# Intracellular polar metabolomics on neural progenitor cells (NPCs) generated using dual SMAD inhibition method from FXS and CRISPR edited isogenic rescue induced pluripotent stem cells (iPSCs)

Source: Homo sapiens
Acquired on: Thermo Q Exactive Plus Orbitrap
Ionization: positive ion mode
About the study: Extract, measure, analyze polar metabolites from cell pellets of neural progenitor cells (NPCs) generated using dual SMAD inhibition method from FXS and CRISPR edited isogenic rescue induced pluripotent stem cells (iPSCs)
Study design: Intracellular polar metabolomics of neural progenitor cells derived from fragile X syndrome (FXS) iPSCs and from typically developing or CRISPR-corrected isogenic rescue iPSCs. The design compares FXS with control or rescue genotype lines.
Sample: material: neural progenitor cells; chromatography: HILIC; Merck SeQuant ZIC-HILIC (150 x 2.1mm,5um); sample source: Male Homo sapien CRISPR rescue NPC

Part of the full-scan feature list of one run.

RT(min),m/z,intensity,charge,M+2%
12.52,154.097,6.2e4,-,-
12.52,681.093,5.6e4,-,-
12.52,417.376,5.3e4,-,-
12.52,255.097,4.6e4,-,-
12.52,271.128,4.1e4,-,-
12.54,687.104,6.1e4,-,-
12.54,180.044,4.9e4,-,-
12.56,175.108,6.0e4,-,-
12.56,123.051,6.0e4,-,-
12.56,119.035,5.3e4,-,-
12.59,239.102,7.5e4,-,-
12.59,105.074,7.4e4,-,-
12.59,146.137,6.4e4,-,-
12.59,81.034,5.5e4,-,-
12.59,186.112,4.3e4,-,-
12.61,366.040,1.3e5,-,-
12.61,220.133,6.4e4,-,-
12.61,218.081,6.1e4,-,-
12.61,147.084,5.9e4,-,-
12.61,252.086,5.6e4,-,-
12.61,89.055,5.2e4,-,-
12.61,235.107,5.0e4,-,-
12.61,176.070,4.3e4,-,-
12.64,143.118,5.6e4,-,-
12.64,100.040,5.2e4,-,-
12.66,123.060,6.1e4,-,-
12.66,198.123,6.0e4,-,-
12.66,214.107,5.5e4,-,-
12.66,112.095,5.5e4,-,-
12.66,148.087,4.9e4,-,-
12.66,180.138,4.6e4,-,-
12.68,127.087,5.4e5,-,-
12.68,239.106,1.5e5,-,-
12.68,136.067,9.4e4,-,-
12.68,88.079,8.8e4,-,-
12.68,118.091,8.3e4,-,-
12.68,150.112,5.4e4,-,-
12.68,277.061,5.4e4,-,-
12.71,714.557,2.0e5,-,-
12.71,779.516,1.4e5,-,-
12.71,142.948,7.5e4,-,-
12.73,268.080,6.5e4,-,-
12.73,114.128,6.2e4,-,-
12.73,135.092,5.7e4,-,-
12.73,103.123,4.3e4,-,-
12.76,218.984,8.0e4,-,-
12.78,714.808,2.2e5,-,-
12.78,714.725,2.1e5,3,-
12.78,714.892,1.5e5,-,-
12.78,91.054,1.0e5,-,-
12.78,105.106,8.5e4,-,-
12.78,169.133,5.9e4,-,-
12.78,137.107,4.8e4,-,-
12.80,311.944,5.5e4,-,-
12.83,779.698,1.1e5,-,-
12.83,136.056,7.8e4,-,-
12.83,100.025,6.8e4,-,-
12.83,388.342,6.3e4,-,-
12.83,194.081,5.9e4,-,-
12.83,101.060,4.3e4,-,-
12.85,89.073,6.3e4,-,-
12.85,174.076,5.9e4,-,-
12.85,313.175,4.8e4,-,-
12.88,714.641,2.5e5,3,-
12.88,292.186,1.2e5,-,-
12.88,143.118,7.0e4,-,-
12.88,167.093,6.5e4,-,-
12.88,237.164,5.3e4,-,-
12.88,239.160,5.3e4,-,-
12.88,142.123,4.3e4,-,-
12.90,714.474,1.5e5,-,-
12.90,268.127,5.5e4,-,-
12.90,231.181,5.2e4,-,-
12.90,140.034,4.2e4,-,-
12.92,119.086,9.9e4,-,-
12.92,172.112,5.3e4,-,-
12.92,127.050,5.2e4,-,-
12.92,136.097,5.1e4,-,-
12.92,116.126,4.3e4,-,-
12.95,168.102,5.9e4,-,-
12.95,162.102,5.8e4,-,-
12.95,119.035,5.6e4,-,-
12.95,198.112,4.4e4,-,-
12.95,133.079,4.4e4,-,-
12.97,136.067,8.1e4,-,-
12.97,148.108,5.3e4,-,-
12.97,386.206,5.2e4,-,-
12.97,147.168,4.6e4,-,-
13.00,130.098,6.4e5,-,-
13.00,219.109,3.3e5,-,-
13.00,126.103,2.8e5,-,-
13.00,238.114,1.2e5,-,-
13.00,157.108,9.2e4,-,-
13.00,298.197,8.7e4,-,-
13.00,206.067,5.8e4,-,-
13.00,190.086,4.6e4,-,-
13.02,158.092,3.0e5,-,-
13.02,197.101,2.0e5,-,-
13.02,91.054,1.0e5,-,-
13.02,238.176,7.4e4,-,-
13.02,219.083,5.4e4,-,-
13.02,180.044,4.1e4,-,-
13.02,180.138,3.8e4,-,-
13.04,176.116,3.6e5,-,-
13.04,175.113,1.5e5,-,-
13.04,156.102,6.8e4,-,-
13.04,254.092,5.8e4,-,-
13.04,134.118,5.6e4,-,-
13.04,145.062,5.5e4,-,-
13.04,147.092,5.2e4,-,-
13.04,133.101,4.8e4,-,-
13.04,270.097,4.7e4,-,-
13.04,248.197,4.3e4,-,-
13.04,120.066,4.2e4,-,-
13.07,136.056,8.2e4,-,-
13.07,269.211,5.7e4,-,-
13.07,183.076,5.5e4,-,-
13.07,113.035,4.8e4,-,-
13.07,134.071,3.9e4,-,-
13.09,118.082,7.7e4,-,-
13.09,241.118,5.8e4,-,-
13.09,250.118,5.2e4,-,-
13.12,70.066,5.7e5,-,-
13.12,127.087,5.4e5,-,-
13.12,131.129,8.3e4,-,-
13.12,282.119,5.8e4,-,-
13.12,250.176,4.8e4,-,-
13.12,81.034,4.5e4,-,-
13.14,220.925,9.6e4,-,-
13.14,154.097,6.7e4,-,-
13.14,236.112,4.8e4,-,-
13.14,126.066,4.1e4,-,-
13.16,165.113,6.2e4,-,-
13.16,214.099,5.1e4,-,-
13.16,87.044,4.6e4,-,-
13.19,146.081,5.5e5,-,-
13.19,176.071,6.5e4,-,-
13.19,428.036,5.7e4,-,-
13.19,101.060,4.9e4,-,-
13.19,212.084,4.4e4,-,-
13.21,91.054,8.9e4,-,-
13.21,97.040,5.9e4,-,-
13.21,239.160,5.1e4,-,-
13.21,123.060,4.9e4,-,-
13.21,254.102,4.8e4,-,-
13.21,316.189,4.3e4,-,-
13.24,271.128,6.2e4,-,-
13.24,152.082,5.9e4,-,-
13.24,218.081,5.9e4,-,-
13.24,97.048,4.7e4,-,-
13.26,109.029,7.2e4,-,-
13.26,172.169,4.4e4,-,-
13.29,123.051,6.0e4,-,-
13.31,198.112,3.9e4,-,-
13.33,229.166,1.2e5,-,-
13.33,247.176,9.5e4,-,-
13.33,128.090,4.8e4,-,-
13.36,116.126,5.3e4,-,-
13.36,179.118,5.1e4,-,-
13.36,87.056,5.0e4,-,-
13.36,351.937,4.7e4,-,-
13.36,105.045,4.6e4,-,-
13.36,128.107,4.6e4,-,-
13.36,192.138,4.5e4,-,-
13.36,180.044,4.4e4,-,-
13.38,186.196,4.7e4,-,-
13.41,239.106,1.8e5,-,-
13.41,174.160,1.2e5,-,-
13.41,105.111,9.5e4,-,-
13.41,198.080,9.1e4,-,-
13.41,156.077,6.9e4,-,-
13.41,194.129,6.5e4,-,-
13.41,178.134,5.5e4,-,-
13.41,206.067,4.9e4,-,-
13.41,148.116,3.5e4,-,-
13.43,136.056,7.3e4,-,-
13.43,241.118,6.4e4,-,-
13.43,198.124,4.7e4,-,-
13.43,84.012,4.4e4,-,-
13.43,176.071,4.3e4,-,-
13.43,160.116,4.1e4,-,-
13.45,168.138,5.6e4,-,-
13.48,119.085,9.5e4,-,-
13.48,201.972,8.8e4,-,-
13.48,91.054,8.3e4,-,-
13.48,100.051,5.6e4,-,-
13.48,117.139,3.6e4,-,-
13.50,136.067,8.2e4,-,-
13.50,118.091,7.7e4,-,-
13.50,148.108,5.8e4,-,-
13.50,132.089,4.9e4,-,-
13.50,255.155,4.8e4,-,-
13.50,147.068,4.3e4,-,-
13.53,188.139,3.8e4,-,-
13.55,203.006,2.1e5,-,-
13.55,156.149,7.0e4,-,-
13.55,142.106,5.8e4,-,-
13.55,266.123,5.2e4,-,-
13.55,182.165,4.4e4,-,-
13.55,120.066,3.9e4,-,-
13.57,252.163,6.7e4,-,-
13.57,118.083,6.2e4,-,-
13.60,214.107,5.0e4,-,-
13.62,175.086,5.3e4,-,-
13.62,158.117,4.4e4,-,-
13.65,125.038,4.4e5,-,-
13.65,239.102,5.9e4,-,-
13.65,259.950,5.9e4,-,-
13.65,215.158,4.3e4,-,-
13.65,324.217,4.0e4,-,-
13.65,90.080,3.5e4,-,-
13.67,156.077,5.8e4,-,-
13.67,105.045,5.5e4,-,-
13.67,134.118,5.3e4,-,-
13.67,231.181,4.0e4,-,-
13.69,136.056,7.8e4,-,-
13.69,184.108,5.9e4,-,-
13.69,383.217,4.8e4,-,-
13.69,236.112,4.4e4,-,-
13.72,127.087,5.4e5,-,-
13.72,174.076,5.4e4,-,-
13.72,96.958,5.2e4,-,-
13.72,103.087,5.1e4,-,-
13.72,194.093,5.0e4,-,-
13.72,235.107,4.9e4,-,-
13.72,142.134,4.5e4,-,-
13.72,212.105,3.9e4,-,-
13.74,222.076,5.0e4,-,-
13.74,83.086,4.7e4,-,-
13.74,150.112,4.6e4,-,-
13.77,118.090,6.7e4,-,-
13.77,136.097,5.8e4,-,-
13.77,192.138,4.6e4,-,-
13.79,119.086,1.1e5,-,-
13.79,230.139,5.7e4,-,-
13.79,182.165,5.2e4,-,-
13.79,219.134,4.7e4,-,-
13.79,190.097,3.7e4,-,-
13.81,188.176,5.4e4,-,-
13.81,109.101,4.2e4,-,-
13.84,137.107,8.2e4,-,-
13.84,115.050,5.1e4,-,-
13.84,190.086,5.0e4,-,-
13.84,186.112,4.7e4,-,-
13.84,157.061,4.2e4,-,-
13.84,109.029,3.9e4,-,-
13.84,172.169,3.6e4,-,-
13.86,141.121,6.6e4,-,-
13.86,255.155,4.5e4,-,-
13.89,88.079,8.3e4,-,-
13.89,232.082,5.6e4,-,-
13.89,225.123,4.5e4,-,-
13.91,140.034,5.8e4,-,-
13.91,120.066,5.8e4,-,-
13.91,226.107,4.5e4,-,-
13.91,133.101,3.6e4,-,-
13.93,180.044,5.6e4,-,-
13.93,87.044,4.5e4,-,-
13.93,180.138,4.4e4,-,-
13.93,81.070,3.8e4,-,-
13.96,197.128,4.8e4,-,-
13.96,128.143,4.6e4,-,-
13.96,250.119,4.5e4,-,-
13.96,132.089,4.5e4,-,-
13.96,206.067,4.4e4,-,-
13.96,147.055,4.3e4,-,-
13.96,127.032,4.0e4,-,-
13.98,254.102,4.4e4,-,-
14.01,126.103,2.5e5,-,-
14.01,222.112,8.5e4,-,-
14.01,136.056,7.5e4,-,-
14.01,134.118,6.0e4,-,-
14.01,182.129,5.3e4,-,-
14.01,83.086,5.2e4,-,-
14.01,231.181,4.4e4,-,-
14.01,179.118,4.2e4,-,-
14.01,147.168,3.8e4,-,-
14.03,91.055,1.0e5,-,-
14.03,122.060,7.5e4,-,-
14.03,178.086,6.0e4,-,-
14.03,126.066,5.5e4,-,-
14.03,174.112,4.9e4,-,-
14.03,117.139,3.6e4,-,-
14.08,126.103,2.6e5,-,-
14.08,105.106,9.6e4,-,-
14.08,136.067,9.0e4,-,-
14.08,118.091,8.1e4,-,-
14.08,123.060,6.4e4,-,-
14.08,116.126,6.1e4,-,-
14.08,147.068,5.9e4,-,-
14.08,172.112,5.5e4,-,-
14.08,128.090,4.8e4,-,-
14.10,119.086,1.1e5,-,-
14.10,210.076,5.5e4,-,-
14.10,174.076,3.9e4,-,-
14.13,123.060,5.4e4,-,-
14.13,194.081,5.1e4,-,-
14.13,154.097,4.8e4,-,-
14.13,167.093,4.7e4,-,-
14.13,105.045,4.5e4,-,-
14.13,190.097,4.3e4,-,-
14.13,300.977,3.9e4,-,-
14.15,226.107,6.2e4,-,-
14.15,150.091,5.9e4,-,-
14.15,235.107,5.4e4,-,-
14.15,175.108,5.2e4,-,-
14.15,101.116,4.4e4,-,-
14.15,147.168,4.0e4,-,-
14.15,259.128,4.0e4,-,-
14.18,103.087,4.8e4,-,-
14.20,241.118,5.1e4,-,-
14.22,105.074,5.2e4,-,-
14.22,203.081,5.1e4,-,-
14.22,142.134,4.3e4,-,-
14.22,109.029,4.1e4,-,-
14.22,180.044,3.7e4,-,-
14.25,127.087,5.4e5,-,-
14.25,126.103,3.0e5,-,-
14.25,91.054,7.5e4,-,-
14.25,136.056,6.7e4,-,-
14.25,196.097,6.6e4,-,-
14.25,257.967,5.3e4,-,-
14.25,95.086,5.2e4,-,-
14.25,96.958,4.9e4,-,-
14.25,279.101,4.4e4,-,-
14.25,158.117,4.4e4,-,-
14.25,157.028,4.3e4,-,-
14.25,186.112,4.3e4,-,-
14.25,163.144,4.0e4,-,-
14.25,147.084,4.0e4,-,-
14.25,150.103,3.6e4,-,-
14.27,123.052,5.5e4,-,-
14.27,120.066,5.4e4,-,-
14.27,206.067,4.7e4,-,-
14.27,145.062,4.5e4,-,-
14.30,219.105,6.3e4,-,-
14.30,194.129,5.6e4,-,-
14.30,272.185,5.0e4,-,-
14.32,180.138,6.4e4,-,-
14.34,105.106,8.1e4,-,-
14.34,230.139,7.4e4,-,-
14.34,271.128,5.7e4,-,-
14.34,259.950,5.2e4,-,-
14.37,195.076,5.3e4,-,-
14.37,172.112,4.4e4,-,-
14.37,253.118,4.1e4,-,-
14.39,94.045,8.3e4,-,-
14.39,282.119,6.1e4,-,-
14.39,72.045,6.0e4,-,-
14.39,81.034,5.0e4,-,-
14.39,250.118,4.7e4,-,-
14.39,133.101,4.7e4,-,-
14.39,222.076,4.3e4,-,-
14.42,164.057,4.7e4,-,-
14.42,177.095,4.1e4,-,-
14.42,137.984,4.0e4,-,-
14.44,136.056,8.0e4,-,-
14.44,119.040,6.5e4,-,-
14.44,150.112,5.5e4,-,-
14.44,183.076,5.2e4,-,-
14.44,212.084,4.6e4,-,-
14.44,324.217,4.1e4,-,-
14.44,267.963,3.5e4,-,-
14.44,111.064,3.4e4,-,-
14.46,214.099,6.7e4,-,-
14.46,268.080,6.2e4,-,-
14.46,182.129,4.9e4,-,-
14.46,192.102,4.1e4,-,-
14.49,148.087,4.8e4,-,-
14.49,235.107,4.2e4,-,-
14.49,172.169,3.8e4,-,-
14.51,127.087,5.6e5,-,-
14.51,95.086,5.7e4,-,-
14.54,156.077,5.6e4,-,-
14.54,123.052,5.4e4,-,-
14.54,147.084,4.2e4,-,-
14.54,116.118,4.1e4,-,-
14.56,136.066,7.4e4,-,-
14.56,219.105,6.7e4,-,-
14.56,142.106,6.1e4,-,-
14.56,103.123,4.7e4,-,-
14.56,279.101,4.0e4,-,-
14.58,88.073,7.5e4,-,-
14.58,180.044,6.7e4,-,-
14.61,91.054,9.9e4,-,-
14.61,163.075,4.6e4,-,-
14.61,109.029,4.5e4,-,-
14.61,149.060,4.2e4,-,-
14.63,212.105,4.8e4,-,-
14.66,118.091,6.6e4,-,-
14.66,165.113,4.9e4,-,-
14.66,162.102,4.7e4,-,-
14.66,152.082,4.6e4,-,-
14.66,180.138,4.0e4,-,-
14.68,119.085,1.1e5,-,-
14.68,149.013,6.1e4,-,-
14.68,183.076,5.2e4,-,-
14.68,148.060,4.5e4,-,-
14.68,215.158,4.5e4,-,-
14.68,75.094,3.5e4,-,-
